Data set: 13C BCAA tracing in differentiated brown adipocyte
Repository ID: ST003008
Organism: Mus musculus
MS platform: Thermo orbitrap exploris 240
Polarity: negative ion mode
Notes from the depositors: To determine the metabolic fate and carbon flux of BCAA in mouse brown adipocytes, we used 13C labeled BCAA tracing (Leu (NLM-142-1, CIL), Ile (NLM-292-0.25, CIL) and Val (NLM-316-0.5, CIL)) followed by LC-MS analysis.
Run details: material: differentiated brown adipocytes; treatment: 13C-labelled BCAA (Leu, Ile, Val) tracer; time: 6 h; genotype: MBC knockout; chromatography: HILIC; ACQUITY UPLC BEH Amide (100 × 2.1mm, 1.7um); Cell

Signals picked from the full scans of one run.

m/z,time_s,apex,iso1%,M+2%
434.861,119,1.9e5,-,-
250.969,119,1.3e5,-,-
195.014,119,1.3e5,-,-
434.026,119,1.2e5,-,-
323.086,119,1.2e5,-,-
293.946,119,1.1e5,-,-
249.098,119,1.1e5,-,-
184.038,119,1.0e5,-,-
215.165,119,1.0e5,-,-
251.114,119,9.4e4,-,-
199.134,119,9.2e4,-,-
295.104,119,8.7e4,-,-
294.943,119,8.2e4,-,-
196.994,120,8.1e5,-,-
173.957,120,7.6e5,-,-
154.991,120,6.6e5,9,34
276.030,120,5.7e5,13,-
174.955,120,5.4e5,-,-
134.047,120,5.4e5,-,-
85.029,120,5.2e5,-,-
296.082,120,4.9e5,13,-
228.984,120,4.4e5,-,-
193.017,120,4.4e5,-,-
175.025,120,3.8e5,-,-
374.894,120,3.2e5,-,-
233.924,120,3.1e5,-,-
314.985,120,2.5e5,-,-
223.082,120,2.0e5,-,-
234.921,120,1.9e5,-,-
211.973,120,1.8e5,-,-
292.892,120,1.7e5,-,-
315.927,120,1.5e5,-,-
201.150,120,1.5e5,-,-
392.905,120,1.5e5,-,-
268.979,120,1.5e5,-,-
474.854,120,1.4e5,-,-
234.976,120,1.3e5,-,-
155.947,120,1.2e5,-,-
212.971,120,1.2e5,-,-
237.098,120,1.2e5,-,-
277.074,120,1.2e5,-,-
262.093,120,1.2e5,-,-
181.087,120,1.1e5,-,-
216.107,120,1.1e5,-,-
292.192,120,1.1e5,-,-
239.023,120,9.6e4,-,-
316.982,120,9.1e4,-,-
213.150,120,8.3e4,-,-
125.036,120,7.9e4,-,-
199.098,120,7.5e4,-,-
201.067,120,6.7e4,-,-
293.176,121,9.8e5,14,-
237.062,121,7.8e5,13,-
202.074,121,5.5e5,-,-
164.035,121,5.3e5,11,-
165.067,121,5.0e5,-,-
151.057,121,4.2e5,-,-
148.041,121,3.9e5,-,-
78.919,121,2.8e5,-,-
187.134,121,2.8e5,-,-
80.917,121,2.7e5,-,-
340.107,121,2.6e5,-,-
117.036,121,2.6e5,-,-
201.113,121,2.3e5,-,-
184.029,121,2.1e5,-,-
159.066,121,1.9e5,-,-
170.997,121,1.8e5,-,-
230.024,121,1.7e5,-,-
374.949,121,1.6e5,-,-
233.979,121,1.5e5,-,-
474.130,121,1.4e5,-,-
185.118,121,1.4e5,-,-
213.088,121,1.4e5,-,-
275.086,121,1.3e5,-,-
154.037,121,1.0e5,-,-
195.041,121,1.0e5,-,-
203.056,121,9.8e4,-,-
162.077,121,9.5e4,-,-
223.028,121,9.3e4,-,-
430.861,121,9.3e4,-,-
225.015,121,8.9e4,-,-
222.098,121,8.6e4,-,-
179.071,121,7.3e4,-,-
291.054,121,7.1e4,-,-
339.088,121,6.9e4,-,-
296.974,121,6.5e4,-,-
187.061,121,6.4e4,-,-
202.073,122,5.8e5,-,-
311.169,122,5.0e5,18,-
161.003,122,4.9e5,-,-
325.185,122,4.6e5,18,13
117.019,122,4.4e5,-,-
163.040,122,3.0e5,-,-
269.249,122,2.5e5,-,-
241.217,122,2.4e5,-,-
297.153,122,2.4e5,-,-
339.200,122,2.2e5,-,-
117.929,122,1.8e5,-,-
253.217,122,1.5e5,-,-
316.925,122,1.1e5,-,-
233.067,122,9.9e4,-,-
301.000,122,8.1e4,-,-
408.879,122,8.0e4,-,-
342.088,122,7.6e4,-,-
370.869,122,7.4e4,-,-
227.108,122,7.0e4,-,-
134.000,122,6.5e4,-,-
281.249,123,7.3e5,17,-
221.067,123,5.5e5,13,-
347.280,123,5.0e5,19,-
281.124,123,4.3e5,16,-
168.067,123,3.4e5,-,-
375.311,123,2.6e5,-,-
434.266,123,1.8e5,-,-
199.978,123,1.8e5,-,-
193.026,123,1.5e5,-,-
112.015,123,1.4e5,-,-
374.245,123,1.4e5,-,-
429.265,123,8.9e4,-,-
156.944,123,8.6e4,-,-
297.244,123,8.6e4,-,-
220.046,123,8.2e4,-,-
103.031,123,8.0e4,-,-
99.020,123,7.9e4,-,-
197.994,123,7.9e4,-,-
243.054,123,7.3e4,-,-
269.212,123,7.3e4,-,-
194.940,123,6.7e4,-,-
245.140,123,6.4e4,-,-
285.011,124,4.5e5,-,-
253.021,124,3.1e5,-,-
267.091,124,2.7e5,-,-
330.902,124,2.4e5,-,-
191.002,124,1.8e5,-,-
175.043,124,1.6e5,-,-
556.857,124,8.6e4,-,-
150.023,124,8.4e4,-,-
197.022,124,7.9e4,-,-
249.052,124,6.8e4,-,-
72.017,124,6.5e4,-,-
414.887,124,2.7e5,-,-
169.087,124,2.5e5,-,-
208.083,124,2.2e5,-,-
226.043,124,2.2e5,-,-
88.040,124,1.9e5,-,-
235.182,124,1.8e5,-,-
295.140,124,1.4e5,-,-
207.051,124,1.2e5,-,-
151.069,124,1.1e5,-,-
277.013,124,1.1e5,-,-
111.031,124,1.0e5,-,-
149.025,124,1.0e5,-,-
126.031,124,9.9e4,-,-
191.093,124,8.7e4,-,-
474.909,124,8.3e4,-,-
295.085,124,7.4e4,-,-
111.009,124,7.4e4,-,-
319.249,124,6.4e4,-,-
282.065,124,6.4e4,-,-
228.205,124,6.3e4,-,-
202.085,125,5.7e5,-,-
99.009,125,5.2e5,-,-
396.931,125,4.1e5,-,-
129.014,125,3.9e5,-,-
187.098,125,3.5e5,-,-
270.935,125,2.0e5,-,-
307.047,125,1.8e5,-,-
255.961,125,1.6e5,-,-
311.044,125,1.4e5,-,-
114.028,125,1.3e5,-,-
98.025,125,1.2e5,-,-
370.954,125,1.1e5,-,-
483.273,125,1.0e5,-,-
126.020,125,8.9e4,-,-
160.974,125,8.1e4,-,-
160.025,125,7.4e4,-,-
183.087,126,9.0e5,8,8
178.051,126,2.9e5,-,-
288.951,126,2.7e5,-,-
161.046,126,2.6e5,-,-
247.999,126,2.4e5,-,-
412.905,126,1.7e5,-,-
191.080,126,1.7e5,-,-
215.023,126,1.7e5,-,-
146.025,126,1.6e5,-,-
152.010,126,1.2e5,-,-
170.046,126,1.1e5,-,-
161.036,126,9.4e4,-,-
158.977,126,9.4e4,-,-
256.958,126,9.0e4,-,-
100.012,126,8.8e4,-,-
207.033,126,7.0e4,-,-
275.057,126,6.4e4,-,-
127.017,127,1.0e6,-,-
151.064,127,4.4e5,-,-
336.964,127,3.2e5,-,-
163.040,127,3.0e5,-,-
136.108,127,2.4e5,-,-
103.004,127,2.1e5,-,-
265.075,127,1.9e5,-,-
